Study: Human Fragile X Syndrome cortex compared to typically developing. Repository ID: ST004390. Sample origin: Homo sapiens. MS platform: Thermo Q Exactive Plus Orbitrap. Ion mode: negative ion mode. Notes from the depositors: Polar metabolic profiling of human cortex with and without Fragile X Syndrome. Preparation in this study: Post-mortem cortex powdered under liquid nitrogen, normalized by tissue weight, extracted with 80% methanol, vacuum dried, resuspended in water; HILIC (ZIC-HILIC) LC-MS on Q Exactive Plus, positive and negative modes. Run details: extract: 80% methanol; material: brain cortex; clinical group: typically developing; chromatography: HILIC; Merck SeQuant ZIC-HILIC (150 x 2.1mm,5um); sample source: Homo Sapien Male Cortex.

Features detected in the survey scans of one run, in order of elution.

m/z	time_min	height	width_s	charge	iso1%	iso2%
214.072	4.37	2.9e4	9	-	-	-
164.082	4.37	2.9e4	10	-	-	-
308.162	4.37	2.9e4	82	-	-	-
401.057	4.38	5.3e4	20	-	-	-
221.093	4.40	2.1e5	17	1	13	-
211.016	4.40	6.9e4	32	-	-	-
187.061	4.40	4.7e4	26	-	-	-
363.000	4.40	3.7e4	25	-	-	-
153.994	4.40	2.9e4	19	-	-	-
127.050	4.40	2.8e4	42	-	-	-
131.035	4.42	1.5e5	13	-	-	-
175.062	4.42	7.4e4	13	-	-	-
213.124	4.42	6.3e4	40	-	-	-
86.023	4.42	4.6e4	38	-	-	-
94.029	4.42	4.4e4	62	-	-	-
220.178	4.42	4.3e4	10	-	-	-
169.085	4.42	3.5e4	19	-	-	-
231.098	4.42	3.3e4	13	-	-	-
205.065	4.42	3.0e4	19	-	-	-
708.349	4.42	3.0e4	12	-	-	-
96.008	4.42	2.9e4	16	-	-	-
236.093	4.42	2.9e4	25	-	-	-
315.168	4.42	2.8e4	46	-	-	-
150.066	4.44	1.1e5	17	-	-	-
147.067	4.44	7.6e4	13	-	-	-
156.049	4.44	5.1e4	26	-	-	-
213.089	4.44	3.8e4	10	-	-	-
488.189	4.44	2.8e4	14	1	18	-
322.077	4.45	2.2e5	43	-	-	-
321.081	4.45	5.8e4	40	-	-	-
226.089	4.45	3.1e4	36	-	-	-
195.033	4.47	6.4e4	26	-	-	-
218.113	4.47	6.2e4	12	-	-	-
244.100	4.47	5.0e4	32	-	-	-
210.088	4.47	4.9e4	52	-	-	-
115.075	4.49	2.1e5	6	-	-	-
438.218	4.49	8.9e4	23	-	-	-
459.197	4.49	3.2e4	32	-	-	-
445.200	4.52	8.4e4	29	-	-	-
240.085	4.54	1.5e5	39	-	-	-
220.107	4.54	1.3e5	30	-	-	-
218.114	4.54	7.5e4	13	-	-	-
251.079	4.54	9.6e4	26	-	-	-
110.975	4.56	2.2e5	20	-	-	-
103.998	4.56	4.0e4	110	-	-	-
144.066	4.59	8.9e4	42	-	-	-
262.067	4.59	3.6e4	42	-	-	-
376.082	4.59	5.0e4	13	1	14	-
145.051	4.61	2.9e5	10	-	-	-
121.028	4.61	2.7e5	29	-	-	-
91.029	4.61	2.3e5	9	-	-	-
115.075	4.61	2.1e5	7	-	-	-
148.051	4.61	1.6e5	12	-	-	-
136.051	4.61	1.4e5	10	-	-	-
73.028	4.61	1.1e5	59	-	-	-
124.050	4.61	1.1e5	10	-	-	-
107.043	4.61	1.1e5	10	-	-	-
122.035	4.61	1.0e5	10	-	-	-
107.024	4.61	9.7e4	10	-	-	-
95.024	4.61	7.3e4	10	-	-	-
110.035	4.61	6.8e4	23	-	-	-
114.018	4.61	5.6e4	17	-	-	-
173.046	4.61	5.0e4	13	-	-	-
99.019	4.61	4.5e4	20	-	-	-
166.061	4.61	3.3e4	9	-	-	-
189.003	4.61	2.9e4	7	-	-	-
199.133	4.61	2.8e4	72	-	-	-
128.034	4.64	2.5e5	13	-	-	-
146.081	4.64	2.3e5	42	-	-	-
281.099	4.64	9.6e4	39	-	-	-
170.118	4.64	7.5e4	29	-	-	-
113.047	4.64	6.6e4	23	-	-	-
456.236	4.64	3.9e4	30	-	-	-
126.055	4.64	3.7e4	45	-	-	-
228.033	4.64	2.9e4	24	-	-	-
118.050	4.64	2.9e4	19	-	-	-
142.050	4.66	2.2e5	30	-	-	-
130.040	4.66	1.6e5	9	-	-	-
134.035	4.66	1.5e5	10	-	-	-
121.051	4.66	1.4e5	10	-	-	-
171.067	4.66	1.4e5	10	-	-	-
129.018	4.66	1.3e5	36	-	-	-
144.056	4.66	7.5e4	10	-	-	-
162.066	4.66	6.7e4	10	-	-	-
219.101	4.66	5.2e4	35	-	-	-
184.062	4.66	3.7e4	10	-	-	-
718.362	4.66	3.3e4	13	-	-	-
164.063	4.66	3.2e4	6	-	-	-
199.097	4.66	3.1e4	63	-	-	-
150.055	4.66	2.9e4	17	-	-	-
131.035	4.68	1.3e5	6	-	-	-
118.040	4.68	1.2e5	10	-	-	-
175.062	4.68	6.7e4	9	-	-	-
355.046	4.68	3.6e4	7	-	-	-
112.046	4.68	3.6e4	12	-	-	-
484.155	4.68	3.1e4	14	1	27	-
213.089	4.68	2.9e4	7	-	-	-
464.178	4.71	4.1e4	12	1	15	-
82.953	4.73	1.3e5	4	-	-	-
470.159	4.73	7.2e4	14	1	25	-
90.970	4.73	3.1e4	26	-	-	-
420.109	4.73	2.8e4	19	-	-	-
416.168	4.74	4.9e4	64	-	-	-
463.177	4.76	1.7e5	15	-	-	-
461.190	4.76	8.1e4	22	1	28	-
305.037	4.76	5.0e4	21	-	-	-
281.019	4.76	4.6e4	19	-	-	-
129.018	4.78	1.5e5	47	-	-	-
144.029	4.78	7.2e4	29	-	-	-
189.007	4.78	4.7e4	13	-	-	-
129.102	4.78	4.2e4	37	-	-	-
112.039	4.78	3.6e4	37	-	-	-
194.905	4.78	3.3e4	7	-	-	-
433.104	4.80	2.6e5	28	1	18	-
148.006	4.80	1.6e5	24	-	-	-
216.087	4.80	1.5e5	27	-	-	-
392.078	4.80	8.2e4	14	-	-	-
198.078	4.80	6.2e4	7	-	-	-
177.077	4.80	6.2e4	6	-	-	-
371.096	4.80	6.0e4	14	-	-	-
174.096	4.80	5.9e4	37	-	-	-
175.062	4.80	5.3e4	10	-	-	-
175.115	4.80	4.3e4	120	-	-	-
187.061	4.80	4.0e4	9	-	-	-
122.024	4.80	3.5e4	7	-	-	-
219.044	4.80	3.3e4	19	-	-	-
452.106	4.80	3.2e4	14	-	-	-
717.694	4.80	3.1e4	20	-	-	-
115.075	4.83	2.4e5	100	-	-	-
84.950	4.83	2.3e5	7	-	-	-
148.043	4.83	5.1e4	19	-	-	-
100.039	4.83	4.4e4	30	-	-	-
140.034	4.83	4.1e4	17	-	-	-
124.039	4.83	3.6e4	29	-	-	-
204.064	4.83	3.1e4	16	-	-	-
131.053	4.83	3.0e4	9	-	-	-
933.001	4.83	3.0e4	6	-	-	-
351.133	4.83	3.2e4	19	1	21	-
531.097	4.83	3.0e4	13	1	51	-
281.036	4.85	3.0e5	18	1	11	-
265.044	4.85	2.6e5	20	1	12	-
127.025	4.85	2.0e5	17	-	-	-
110.024	4.85	1.3e5	26	-	-	-
135.044	4.85	1.2e5	22	-	-	-
200.056	4.85	9.9e4	24	-	-	-
509.114	4.85	9.1e4	14	1	23	-
430.123	4.85	8.9e4	12	1	23	-
454.150	4.85	7.4e4	21	1	26	-
418.167	4.85	7.4e4	21	-	-	-
148.048	4.85	5.7e4	19	-	-	-
386.121	4.85	5.4e4	18	-	-	-
198.113	4.85	4.8e4	26	-	-	-
152.034	4.85	4.6e4	19	-	-	-
497.122	4.85	3.7e4	17	-	-	-
537.247	4.85	3.5e4	24	-	-	-
149.046	4.85	3.5e4	7	-	-	-
434.088	4.85	3.4e4	16	-	-	-
164.082	4.85	3.4e4	10	-	-	-
153.030	4.85	3.2e4	10	-	-	-
186.114	4.85	3.0e4	14	-	-	-
479.145	4.85	3.0e4	16	-	-	-
410.147	4.86	4.7e4	16	-	-	-
146.045	4.88	2.8e5	34	-	-	-
431.179	4.88	1.7e5	20	1	20	-
156.066	4.88	1.3e5	39	-	-	-
164.064	4.88	7.9e4	13	-	-	-
163.039	4.88	7.9e4	17	-	-	-
191.075	4.88	7.2e4	27	-	-	-
131.035	4.88	6.6e4	10	-	-	-
139.006	4.88	4.6e4	42	-	-	-
180.033	4.88	4.4e4	30	-	-	-
509.218	4.88	3.1e4	26	1	26	-
280.042	4.88	9.3e4	18	-	-	-
591.106	4.88	4.3e4	19	-	-	-
409.145	4.90	3.0e5	14	-	-	-
327.024	4.90	2.9e5	16	1	12	-
481.194	4.90	1.2e5	25	1	24	-
569.254	4.90	8.9e4	20	-	-	-
555.239	4.90	7.8e4	26	1	33	-
112.016	4.90	6.0e4	23	-	-	-
235.076	4.90	6.0e4	37	-	-	-
460.158	4.90	5.9e4	18	1	32	-
169.061	4.90	4.9e4	22	-	-	-
123.901	4.90	3.2e4	23	-	-	-
410.088	4.90	3.0e4	16	-	-	-
418.093	4.90	2.9e4	24	-	-	-
588.145	4.90	2.9e4	10	-	-	-
84.950	4.92	2.3e5	10	-	-	-
494.122	4.92	2.2e5	20	-	-	-
496.122	4.92	1.9e5	20	-	-	-
170.996	4.92	1.7e5	189	-	-	-
434.142	4.92	1.4e5	16	-	-	-
413.168	4.92	5.1e4	23	-	-	-
422.088	4.92	4.4e4	17	-	-	-
583.270	4.92	3.7e4	24	-	-	-
447.174	4.95	2.4e5	21	-	-	-
329.021	4.95	9.2e4	16	-	-	-
133.051	4.95	7.7e4	13	-	-	-
423.065	4.95	4.5e4	13	-	-	-
402.087	4.95	3.9e4	12	-	-	-
84.008	4.95	3.9e4	17	-	-	-
541.223	4.95	3.4e4	23	1	38	-
215.128	4.95	3.2e4	32	-	-	-
708.684	4.95	3.1e4	10	-	-	-
128.034	4.97	2.9e5	20	-	-	-
196.028	4.97	1.3e5	23	-	-	-
135.023	4.97	5.7e4	11	-	-	-
140.071	4.97	5.0e4	62	-	-	-
443.108	4.97	4.7e4	22	1	18	-
148.043	4.97	4.0e4	13	-	-	-
417.057	4.97	3.8e4	16	-	-	-
166.065	4.97	3.4e4	98	-	-	-
400.136	4.97	3.1e4	20	-	-	-
401.083	4.98	2.6e5	13	-	-	-
322.092	4.98	7.5e4	12	1	23	-
245.078	4.98	6.7e4	21	-	-	-
288.090	4.98	3.9e4	9	-	-	-
425.014	5.00	1.1e5	26	-	-	-
191.019	5.00	1.1e5	42	-	-	-
279.068	5.00	8.0e4	11	1	12	-
307.062	5.00	6.5e4	20	-	-	-
488.200	5.00	4.8e4	24	1	27	-
197.005	5.00	4.2e4	11	-	-	-
74.992	5.00	2.9e4	23	-	-	-
424.017	5.00	2.8e4	29	-	-	-
229.052	5.00	8.1e4	12	-	-	-
404.131	5.02	1.1e5	19	-	-	-
448.177	5.02	5.0e4	21	-	-	-
118.050	5.02	3.4e4	9	-	-	-
390.116	5.02	3.1e4	15	-	-	-
278.072	5.02	3.1e4	10	-	-	-
559.104	5.02	5.8e4	13	1	27	-
437.068	5.04	2.5e5	13	-	-	-
71.012	5.04	2.4e5	9	-	-	-
116.927	5.04	9.9e4	40	-	-	-
333.094	5.04	6.3e4	13	1	14	-
189.003	5.04	4.2e4	26	-	-	-
337.016	5.04	4.2e4	31	-	-	-
331.114	5.04	3.9e4	19	-	-	-
120.056	5.07	2.1e5	6	-	-	-
201.057	5.07	2.0e5	21	-	-	-
91.029	5.07	1.4e5	14	-	-	-
121.051	5.07	1.4e5	6	-	-	-
107.043	5.07	7.5e4	9	-	-	-
162.066	5.07	6.7e4	6	-	-	-
225.089	5.07	5.8e4	3	-	-	-
406.093	5.07	4.1e4	13	-	-	-
228.089	5.07	3.7e4	6	-	-	-
74.991	5.07	3.4e4	100	-	-	-
438.070	5.07	3.5e4	16	-	-	-
135.024	5.09	1.9e5	11	-	-	-
281.115	5.09	5.9e4	43	1	11	-
96.976	5.09	5.7e4	187	-	-	-
436.072	5.09	5.6e4	14	-	-	-
274.141	5.09	5.1e4	69	-	-	-
135.013	5.09	5.1e4	10	-	-	-
158.016	5.09	4.7e4	16	-	-	-
213.143	5.09	3.6e4	26	-	-	-
342.099	5.09	3.1e4	14	-	-	-
343.095	5.09	9.9e4	14	1	14	-
315.034	5.11	1.2e5	29	-	-	-
220.008	5.11	6.0e4	4	-	-	-
206.049	5.11	5.9e4	33	-	-	-
254.134	5.11	5.1e4	30	-	-	-
276.102	5.11	4.9e4	34	-	-	-
296.100	5.11	4.8e4	23	-	-	-
347.123	5.11	3.5e4	21	-	-	-
374.157	5.11	3.2e4	16	-	-	-
300.125	5.11	3.2e4	20	-	-	-
257.083	5.11	2.8e4	17	-	-	-
162.022	5.14	4.8e4	13	-	-	-
162.957	5.14	4.6e4	75	-	-	-
168.049	5.14	3.4e4	7	-	-	-
318.131	5.14	2.8e4	43	-	-	-
98.023	5.16	9.5e4	114	-	-	-
154.050	5.16	8.6e4	18	-	-	-
117.035	5.16	7.1e4	18	-	-	-
200.061	5.16	5.7e4	21	-	-	-
262.087	5.16	5.6e4	24	-	-	-
89.007	5.16	3.4e4	7	-	-	-
429.078	5.17	5.3e4	14	1	25	-
132.056	5.19	2.5e5	6	-	-	-
90.029	5.19	9.8e4	7	-	-	-
137.034	5.19	9.8e4	26	-	-	-
220.008	5.19	8.1e4	4	-	-	-
91.029	5.19	7.8e4	4	-	-	-
320.045	5.19	4.6e4	4	-	-	-
232.924	5.19	3.6e4	4	-	-	-
231.068	5.19	3.6e4	4	-	-	-
89.050	5.21	3.2e5	16	-	-	-
245.134	5.21	7.5e4	19	-	-	-
175.010	5.21	6.2e4	23	-	-	-
187.123	5.21	4.8e4	17	-	-	-
504.140	5.21	4.5e4	20	1	18	-
93.008	5.21	4.0e4	7	-	-	-
301.006	5.21	2.8e4	4	-	-	-
609.094	5.21	7.3e4	17	1	24	-
473.055	5.21	4.0e4	24	-	-	-
587.099	5.21	2.8e4	17	-	-	-
346.119	5.23	2.1e5	23	-	-	-
172.986	5.23	1.1e5	24	-	-	-
301.121	5.23	7.5e4	31	1	12	-
234.956	5.23	4.5e4	17	-	-	-
229.083	5.23	4.1e4	11	-	-	-
445.056	5.23	3.7e4	16	-	-	-
451.073	5.26	3.0e5	17	1	24	-
309.026	5.26	2.5e5	18	-	-	-
187.032	5.26	1.7e5	11	-	-	-
199.037	5.26	1.5e5	38	-	-	-
200.002	5.26	7.5e4	8	-	-	-
467.047	5.26	6.4e4	18	-	-	-
218.103	5.26	5.6e4	6	-	-	-
271.070	5.26	5.5e4	8	-	-	-
220.147	5.26	3.9e4	4	-	-	-
625.068	5.26	3.9e4	14	-	-	-
446.953	5.26	3.3e4	16	-	-	-
536.248	5.26	3.2e4	3	-	-	-
316.038	5.26	3.2e4	4	-	-	-
309.018	5.26	3.2e4	4	-	-	-
345.178	5.26	3.2e4	64	-	-	-
344.183	5.26	4.4e4	27	-	-	-
582.155	5.26	3.1e4	17	1	35	-
135.025	5.28	2.9e5	17	-	-	-
250.039	5.28	2.3e5	26	-	-	-
223.028	5.28	1.2e5	20	-	-	-
204.106	5.28	1.1e5	16	-	-	-
116.034	5.28	9.8e4	16	-	-	-
134.979	5.28	9.3e4	10	-	-	-
918.483	5.28	5.5e4	6	-	-	-
263.023	5.28	4.9e4	8	-	-	-
294.049	5.28	4.6e4	18	-	-	-
330.040	5.28	3.9e4	18	1	16	-
235.082	5.28	3.2e4	6	-	-	-
236.008	5.28	2.9e4	14	-	-	-
316.141	5.28	2.9e4	3	-	-	-
226.083	5.30	3.1e5	27	-	-	-
213.008	5.30	2.2e5	17	-	-	-
189.064	5.30	1.5e5	7	-	-	-
188.049	5.30	1.5e5	14	-	-	-
311.026	5.30	1.2e5	14	-	-	-
289.986	5.30	1.0e5	18	-	-	-
281.126	5.30	9.7e4	31	-	-	-
162.022	5.30	8.9e4	11	-	-	-
310.030	5.30	7.1e4	17	-	-	-
301.152	5.30	6.4e4	34	-	-	-
361.125	5.30	6.3e4	20	-	-	-
331.008	5.30	4.4e4	24	-	-	-
261.109	5.30	3.5e4	11	-	-	-
347.078	5.30	3.3e4	4	-	-	-
242.104	5.30	3.2e4	4	-	-	-
276.932	5.30	3.1e4	4	-	-	-
424.134	5.31	4.9e4	17	1	30	13
187.032	5.33	3.1e5	13	-	-	-
89.034	5.33	1.7e5	8	-	-	-
192.001	5.33	1.3e5	24	-	-	-
328.040	5.33	1.2e5	12	-	-	-
73.028	5.33	1.0e5	217	-	-	-
375.104	5.33	8.3e4	17	-	-	-
135.081	5.33	6.2e4	6	-	-	-
222.011	5.33	5.7e4	11	-	-	-
220.146	5.33	4.3e4	4	-	-	-
317.125	5.33	3.7e4	47	-	-	-
254.990	5.33	3.2e4	17	-	-	-
244.094	5.33	3.0e4	4	-	-	-
172.061	5.35	1.7e5	33	-	-	-
94.037	5.35	1.1e5	215	-	-	-
258.079	5.35	8.4e4	24	-	-	-
72.992	5.35	6.5e4	7	-	-	-
261.066	5.35	3.5e4	6	-	-	-
372.189	5.35	3.4e4	35	-	-	-
251.043	5.35	3.4e4	4	-	-	-
226.108	5.35	3.2e4	6	-	-	-
468.110	5.35	3.2e4	3	-	-	-
304.946	5.35	3.1e4	4	-	-	-
228.089	5.35	2.9e4	4	-	-	-
288.096	5.35	3.8e4	21	-	-	-
272.973	5.37	1.6e5	20	-	-	-
133.051	5.37	1.2e5	6	-	-	-
159.066	5.37	1.1e5	16	-	-	-
187.124	5.37	9.7e4	13	-	-	-
85.028	5.37	9.3e4	17	-	-	-
132.091	5.37	8.6e4	20	-	-	-
154.061	5.37	8.0e4	23	-	-	-
406.903	5.37	5.3e4	21	1	11	-
225.089	5.37	4.5e4	4	-	-	-
331.163	5.37	4.1e4	51	-	-	-
225.099	5.37	3.9e4	4	-	-	-
336.899	5.37	3.7e4	23	-	-	-
686.142	5.38	3.0e4	53	1	27	-
271.975	5.40	1.9e5	22	-	-	-
925.718	5.40	6.8e4	14	-	-	-
226.968	5.40	6.6e4	18	-	-	-
237.005	5.40	6.2e4	13	-	-	-
252.965	5.40	6.1e4	14	-	-	-
235.039	5.40	4.3e4	7	-	-	-
298.990	5.40	4.1e4	17	-	-	-
326.082	5.40	3.7e4	13	-	-	-
233.191	5.40	3.5e4	6	-	-	-
243.100	5.40	3.3e4	3	-	-	-
363.085	5.40	3.0e4	4	-	-	-
